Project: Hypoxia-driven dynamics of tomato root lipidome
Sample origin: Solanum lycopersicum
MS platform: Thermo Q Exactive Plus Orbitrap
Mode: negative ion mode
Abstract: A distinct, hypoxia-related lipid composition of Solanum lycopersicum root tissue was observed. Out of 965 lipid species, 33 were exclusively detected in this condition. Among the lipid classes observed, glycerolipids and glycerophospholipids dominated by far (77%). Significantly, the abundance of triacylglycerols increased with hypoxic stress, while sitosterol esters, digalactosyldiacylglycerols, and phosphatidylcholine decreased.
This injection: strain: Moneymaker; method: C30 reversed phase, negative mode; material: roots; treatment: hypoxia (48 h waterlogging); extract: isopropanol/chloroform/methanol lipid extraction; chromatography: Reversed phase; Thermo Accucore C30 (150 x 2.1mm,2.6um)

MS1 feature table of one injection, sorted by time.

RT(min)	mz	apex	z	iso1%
6.41	112.979	7.5e4	-	-
6.41	424.177	7.4e4	-	-
6.43	381.174	4.1e5	1	21
6.43	281.248	7.3e4	-	-
6.44	540.149	1.0e5	-	-
6.44	616.347	6.8e4	1	45
6.45	113.988	3.7e5	-	-
6.45	112.981	1.1e5	-	-
6.46	100.924	3.3e5	-	-
6.46	662.337	1.7e5	1	53
6.46	113.023	1.3e5	-	-
6.46	410.177	1.1e5	1	27
6.46	112.944	1.0e5	-	-
6.46	494.159	7.4e4	-	-
6.46	548.359	7.3e4	1	35
6.47	131.914	3.2e5	-	-
6.48	117.918	3.1e5	-	-
6.48	113.023	1.3e5	-	-
6.49	115.915	8.2e4	-	-
6.49	144.916	8.0e4	-	-
6.50	113.925	5.1e5	-	-
6.53	118.924	6.0e5	-	-
6.53	117.918	3.1e5	-	-
6.53	115.880	7.0e4	-	-
6.55	101.940	2.3e5	-	-
6.55	200.858	2.3e5	-	-
6.55	144.928	8.5e4	-	-
6.56	100.924	4.0e5	-	-
6.56	257.908	3.5e5	-	-
6.56	117.918	3.5e5	-	-
6.56	213.918	1.1e5	-	-
6.56	417.876	7.4e4	1	40
6.57	179.891	8.8e4	-	-
6.58	114.933	3.3e5	-	-
6.58	241.913	7.2e4	-	-
6.59	499.364	1.3e5	-	-
6.61	117.924	1.0e5	-	-
6.62	117.935	6.0e5	-	-
6.62	258.901	5.4e5	-	-
6.62	133.922	4.7e5	-	-
6.62	100.924	3.9e5	-	-
6.62	119.923	1.0e5	-	-
6.62	163.896	9.9e4	-	-
6.62	144.865	8.0e4	-	-
6.62	115.879	7.8e4	-	-
6.63	142.928	6.3e5	-	-
6.63	173.925	5.9e5	-	-
6.63	113.925	5.6e5	-	-
6.63	508.341	3.2e5	1	24
6.63	144.917	9.0e4	-	-
6.63	115.915	8.5e4	-	-
6.63	115.916	8.1e4	-	-
6.63	163.921	7.2e4	-	-
6.64	117.918	3.5e5	-	-
6.65	113.023	1.2e5	-	-
6.65	115.959	8.0e4	-	-
6.65	112.980	7.9e4	-	-
6.65	144.978	7.6e4	-	-
6.66	259.901	1.2e5	-	-
6.66	144.917	7.9e4	-	-
6.68	112.980	1.0e5	-	-
6.72	112.945	1.0e5	-	-
6.74	112.980	1.1e5	-	-
6.75	100.924	3.7e5	-	-
6.75	117.918	3.5e5	-	-
6.75	158.990	7.1e4	-	-
6.76	113.023	1.3e5	-	-
6.77	117.918	3.3e5	-	-
6.77	112.980	1.1e5	-	-
6.77	115.915	7.6e4	-	-
6.79	117.935	6.2e5	-	-
6.79	113.925	5.3e5	-	-
6.82	131.914	3.1e5	-	-
6.83	144.916	8.0e4	-	-
6.83	144.917	7.6e4	-	-
6.84	115.915	7.7e4	-	-
6.85	142.928	5.3e5	-	-
6.86	386.177	1.4e5	1	27
6.87	112.946	1.1e5	-	-
6.87	144.866	6.8e4	-	-
6.88	112.980	1.2e5	-	-
6.91	112.988	1.2e5	-	-
6.91	158.990	1.0e5	-	-
6.91	309.207	7.6e4	1	28
6.91	734.902	7.2e4	-	-
6.92	113.988	4.2e5	-	-
6.92	112.980	1.2e5	-	-
6.93	113.925	5.2e5	-	-
6.93	414.172	4.4e5	1	26
6.93	117.918	3.1e5	-	-
6.93	113.023	1.5e5	-	-
6.93	844.885	1.5e5	-	-
6.93	369.174	1.4e5	1	25
6.93	465.304	8.0e4	1	32
6.93	728.911	7.2e4	1	34
6.93	115.915	7.1e4	-	-
6.93	115.960	7.0e4	-	-
6.94	730.908	1.5e5	1	20
6.97	100.924	3.1e5	-	-
6.98	112.980	1.2e5	-	-
